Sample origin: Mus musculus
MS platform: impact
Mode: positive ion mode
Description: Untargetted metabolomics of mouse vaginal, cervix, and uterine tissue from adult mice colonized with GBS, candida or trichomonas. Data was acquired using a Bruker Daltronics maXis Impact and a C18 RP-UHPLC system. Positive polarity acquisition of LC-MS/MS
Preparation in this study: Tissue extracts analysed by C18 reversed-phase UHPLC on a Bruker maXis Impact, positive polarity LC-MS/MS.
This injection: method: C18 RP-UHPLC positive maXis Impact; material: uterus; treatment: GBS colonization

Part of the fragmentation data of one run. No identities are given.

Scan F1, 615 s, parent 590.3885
m/z (Th),Rel. Int.
117.089,0.015
252.870,0.025
314.265,0.015
587.378,0.016
587.536,0.142
588.484,0.019
588.539,0.066
590.387,1.000

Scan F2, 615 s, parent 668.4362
m/z (Th),Rel. Int.
158.960,0.070
226.945,0.097
283.255,0.200
284.264,0.052
309.279,0.034
311.287,0.244
312.288,0.045
653.462,0.059
666.585,0.034
668.435,1.000

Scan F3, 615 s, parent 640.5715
m/z (Th),Rel. Int.
255.225,0.338
256.230,0.066
283.255,1.000
284.262,0.213
285.261,0.064
311.288,0.414
312.289,0.090
317.199,0.039
638.750,0.926
640.573,0.288

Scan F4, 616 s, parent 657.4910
m/z (Th),Rel. Int.
319.218,0.155
320.220,0.029
339.279,0.021
375.240,0.068
653.763,0.083
654.092,0.193
654.431,0.110
654.766,0.029
655.474,0.670
657.491,1.000

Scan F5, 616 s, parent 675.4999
m/z (Th),Rel. Int.
184.071,0.048
335.211,0.100
391.239,0.055
653.420,0.053
653.761,0.077
654.090,0.050
672.370,0.039
672.474,0.067
673.487,0.140
675.503,1.000

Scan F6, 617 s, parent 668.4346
m/z (Th),Rel. Int.
90.974,0.087
158.960,0.105
226.946,0.304
283.257,0.360
284.260,0.075
309.270,0.159
311.286,0.312
653.468,0.066
666.594,0.056
668.432,1.000

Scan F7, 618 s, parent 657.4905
m/z (Th),Rel. Int.
283.255,0.025
319.214,0.157
320.223,0.037
375.240,0.072
653.764,0.087
654.094,0.188
654.431,0.144
654.762,0.040
655.476,0.987
657.490,1.000

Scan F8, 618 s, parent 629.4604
m/z (Th),Rel. Int.
226.951,0.011
283.260,0.011
313.268,0.017
317.201,0.078
318.203,0.031
373.226,0.043
374.228,0.009
558.473,0.020
559.477,0.009
629.460,1.000

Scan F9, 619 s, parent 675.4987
m/z (Th),Rel. Int.
184.068,0.052
265.959,0.028
335.212,0.089
391.236,0.065
653.422,0.045
653.766,0.046
672.469,0.028
672.776,0.034
673.488,0.235
675.500,1.000

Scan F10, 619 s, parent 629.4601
m/z (Th),Rel. Int.
226.945,0.009
313.263,0.017
317.201,0.167
318.205,0.024
319.216,0.007
373.226,0.095
374.226,0.022
558.476,0.024
559.474,0.016
629.460,1.000

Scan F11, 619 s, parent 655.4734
m/z (Th),Rel. Int.
317.198,0.019
318.207,0.017
319.217,0.104
320.219,0.019
341.199,0.016
373.227,0.023
375.242,0.046
653.424,0.298
653.759,0.269
655.475,1.000

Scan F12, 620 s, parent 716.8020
m/z (Th),Rel. Int.
158.961,0.054
226.946,0.176
335.212,0.116
577.501,0.122
669.381,0.057
670.386,0.058
713.479,0.204
713.566,0.054
714.490,0.082
716.795,1.000

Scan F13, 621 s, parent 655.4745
m/z (Th),Rel. Int.
283.254,0.009
317.201,0.094
318.206,0.021
319.216,0.028
339.276,0.012
373.226,0.043
374.231,0.017
653.426,0.071
653.759,0.064
655.475,1.000

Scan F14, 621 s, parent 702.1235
m/z (Th),Rel. Int.
184.068,0.196
226.946,0.489
359.208,0.071
698.472,0.155
698.973,0.324
699.403,0.639
699.498,0.842
700.401,0.282
700.502,0.482
702.120,1.000

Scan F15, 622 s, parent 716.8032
m/z (Th),Rel. Int.
226.946,0.129
283.257,0.245
455.185,0.152
497.263,0.183
498.268,0.141
605.282,0.102
660.340,0.323
661.343,0.249
713.486,0.117
716.794,1.000

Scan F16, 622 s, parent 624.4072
m/z (Th),Rel. Int.
317.202,0.020
393.960,0.025
455.978,0.022
477.974,0.047
539.988,0.099
558.004,0.037
622.013,1.000
624.409,0.124

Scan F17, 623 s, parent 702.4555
m/z (Th),Rel. Int.
158.960,0.091
184.067,0.207
226.947,0.426
359.212,0.109
698.980,0.130
699.397,0.754
699.494,0.588
700.401,0.584
700.507,0.350
702.453,1.000

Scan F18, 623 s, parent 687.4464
m/z (Th),Rel. Int.
184.070,0.040
671.673,0.062
672.177,0.044
684.498,0.039
684.589,0.041
685.426,0.053
685.506,0.071
687.447,1.000

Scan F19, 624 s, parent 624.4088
m/z (Th),Rel. Int.
393.958,0.025
415.958,0.021
475.981,0.030
477.977,0.048
539.992,0.121
558.001,0.030
622.012,1.000
624.408,0.178

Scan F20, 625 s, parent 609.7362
m/z (Th),Rel. Int.
608.367,0.024
608.718,0.046
609.046,0.042
609.398,0.914
609.733,1.000
609.832,0.036
610.069,0.540

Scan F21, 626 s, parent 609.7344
m/z (Th),Rel. Int.
607.391,0.018
609.733,1.000

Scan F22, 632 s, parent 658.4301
m/z (Th),Rel. Int.
226.942,0.047
317.200,0.121
319.216,0.104
321.226,0.029
339.279,0.042
373.227,0.038
655.399,0.037
655.478,0.610
656.479,0.306
658.431,1.000

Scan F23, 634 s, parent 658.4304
m/z (Th),Rel. Int.
317.198,0.162
318.210,0.051
319.217,0.071
321.229,0.079
339.283,0.071
373.229,0.062
375.235,0.064
655.476,0.464
656.480,0.277
658.430,1.000

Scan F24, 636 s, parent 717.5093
m/z (Th),Rel. Int.
226.947,0.039
242.917,0.028
335.209,0.186
336.214,0.032
383.302,0.031
398.860,0.036
461.273,0.075
629.464,0.042
715.486,0.084
717.508,1.000

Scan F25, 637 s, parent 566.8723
m/z (Th),Rel. Int.
90.975,0.156
158.960,0.539
226.945,1.000
227.950,0.045
362.918,0.030

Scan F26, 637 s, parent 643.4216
m/z (Th),Rel. Int.
255.225,0.229
256.228,0.045
283.257,0.714
284.258,0.144
311.286,0.211
640.573,0.252
641.420,0.046
641.458,0.043
641.571,0.120
643.419,1.000

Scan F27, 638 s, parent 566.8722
m/z (Th),Rel. Int.
90.974,0.252
158.959,0.512
159.960,0.026
226.945,1.000
227.951,0.059
362.915,0.044

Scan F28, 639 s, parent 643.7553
m/z (Th),Rel. Int.
129.985,0.033
255.227,0.198
256.228,0.062
283.256,0.671
284.259,0.151
311.288,0.162
312.286,0.093
640.570,0.226
641.575,0.126
643.755,1.000

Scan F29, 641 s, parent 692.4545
m/z (Th),Rel. Int.
158.959,0.055
216.917,0.042
226.944,0.201
352.886,0.043
420.879,0.039
692.452,1.000

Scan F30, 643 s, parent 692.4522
m/z (Th),Rel. Int.
158.960,0.058
216.919,0.078
226.945,0.133
692.455,1.000

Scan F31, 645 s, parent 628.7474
m/z (Th),Rel. Int.
218.918,0.012
226.945,0.034
283.254,0.012
313.263,0.011
586.427,0.013
626.892,0.010
628.746,1.000

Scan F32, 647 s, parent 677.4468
m/z (Th),Rel. Int.
129.982,0.055
158.961,0.083
184.067,0.068
197.977,0.039
226.946,0.125
265.959,0.106
629.091,0.056
674.914,0.041
675.510,0.065
677.444,1.000

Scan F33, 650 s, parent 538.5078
m/z (Th),Rel. Int.
129.985,0.106
252.263,0.118
253.268,0.024
256.257,0.026
264.262,1.000
265.266,0.202
265.954,0.021
282.272,0.156
283.277,0.030
520.498,0.036

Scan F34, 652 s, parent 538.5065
m/z (Th),Rel. Int.
129.985,0.047
252.263,0.120
253.268,0.029
264.263,1.000
265.267,0.226
265.954,0.023
282.272,0.166
283.274,0.031
520.498,0.031

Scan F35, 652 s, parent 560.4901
m/z (Th),Rel. Int.
226.942,0.035
240.913,0.035
557.469,0.033
560.490,1.000

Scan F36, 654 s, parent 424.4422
m/z (Th),Rel. Int.
200.196,0.110
201.198,0.031
222.899,0.055
256.256,0.051
424.444,1.000

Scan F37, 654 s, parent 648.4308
m/z (Th),Rel. Int.
158.959,0.037
226.946,0.121
242.919,0.034
243.934,0.046
628.750,0.044
629.092,0.032
645.574,0.038
646.414,0.037
648.429,1.000

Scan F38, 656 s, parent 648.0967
m/z (Th),Rel. Int.
158.962,0.025
226.948,0.089
645.415,0.027
645.486,0.034
645.661,0.032
646.422,0.024
648.093,1.000

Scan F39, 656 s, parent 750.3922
m/z (Th),Rel. Int.
226.950,0.035
709.204,0.026
709.368,1.000
710.368,0.448
711.362,0.495
712.372,0.177
713.367,0.028
726.147,0.056
726.481,0.046
750.388,0.026

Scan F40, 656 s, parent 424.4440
m/z (Th),Rel. Int.
172.165,0.045
200.197,0.094
228.229,0.072
424.445,1.000

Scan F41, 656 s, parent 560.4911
m/z (Th),Rel. Int.
90.975,0.055
158.962,0.052
218.920,0.088
226.947,0.080
262.248,0.115
280.259,0.048
557.414,0.065
560.492,1.000

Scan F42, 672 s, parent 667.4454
m/z (Th),Rel. Int.
158.962,0.093
226.948,0.355
283.259,0.124
309.274,0.064
311.289,0.104
648.441,0.039
667.444,1.000

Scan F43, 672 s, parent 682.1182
m/z (Th),Rel. Int.
184.071,0.048
226.945,0.097
283.263,0.046
311.287,0.108
679.430,0.042
682.121,1.000

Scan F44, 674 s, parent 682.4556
m/z (Th),Rel. Int.
158.959,0.055
226.949,0.086
311.293,0.047
682.452,1.000

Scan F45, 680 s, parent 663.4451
m/z (Th),Rel. Int.
383.134,0.063
439.197,0.309
440.197,0.096
495.258,1.000
496.262,0.364
551.319,0.789
552.322,0.261
607.381,0.504
608.384,0.242
663.444,0.178

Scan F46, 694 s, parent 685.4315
m/z (Th),Rel. Int.
90.978,0.042
226.947,0.106
283.260,0.045
297.279,0.053
311.291,0.102
325.265,0.042
615.482,0.139
616.496,0.061
682.626,0.063
685.429,1.000

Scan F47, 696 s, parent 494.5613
m/z (Th),Rel. Int.
90.976,0.110
158.963,0.111
226.949,0.072
242.285,0.013
270.314,0.022
492.536,0.035
494.561,1.000

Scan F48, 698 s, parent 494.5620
m/z (Th),Rel. Int.
90.977,0.067
158.963,0.128
226.948,0.055
270.311,0.020
452.479,0.012
492.544,0.045
494.560,1.000

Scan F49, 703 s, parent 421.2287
m/z (Th),Rel. Int.
90.977,0.283
146.981,0.626
158.963,0.322
321.138,0.556
421.227,1.000

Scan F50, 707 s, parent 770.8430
m/z (Th),Rel. Int.
90.977,0.036
158.964,0.240
226.949,1.000
227.953,0.041
265.958,0.034
294.934,0.083
362.922,0.272
430.910,0.138
431.919,0.022
498.900,0.027

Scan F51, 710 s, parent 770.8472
m/z (Th),Rel. Int.
90.976,0.034
158.963,0.222
226.950,1.000
227.954,0.047
265.963,0.064
294.937,0.096
362.922,0.256
363.927,0.021
430.914,0.164
498.895,0.027

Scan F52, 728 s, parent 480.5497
m/z (Th),Rel. Int.
478.534,0.068
480.549,1.000

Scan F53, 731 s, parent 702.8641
m/z (Th),Rel. Int.
90.977,0.049
158.964,0.208
184.073,0.119
226.952,1.000
227.955,0.046
294.940,0.056
362.927,0.170
430.912,0.062

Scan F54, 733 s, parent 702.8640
m/z (Th),Rel. Int.
90.977,0.117
146.982,0.055
158.963,0.268
184.074,0.424
226.951,1.000
227.956,0.043
288.918,0.065
294.938,0.036
362.925,0.109
430.915,0.067
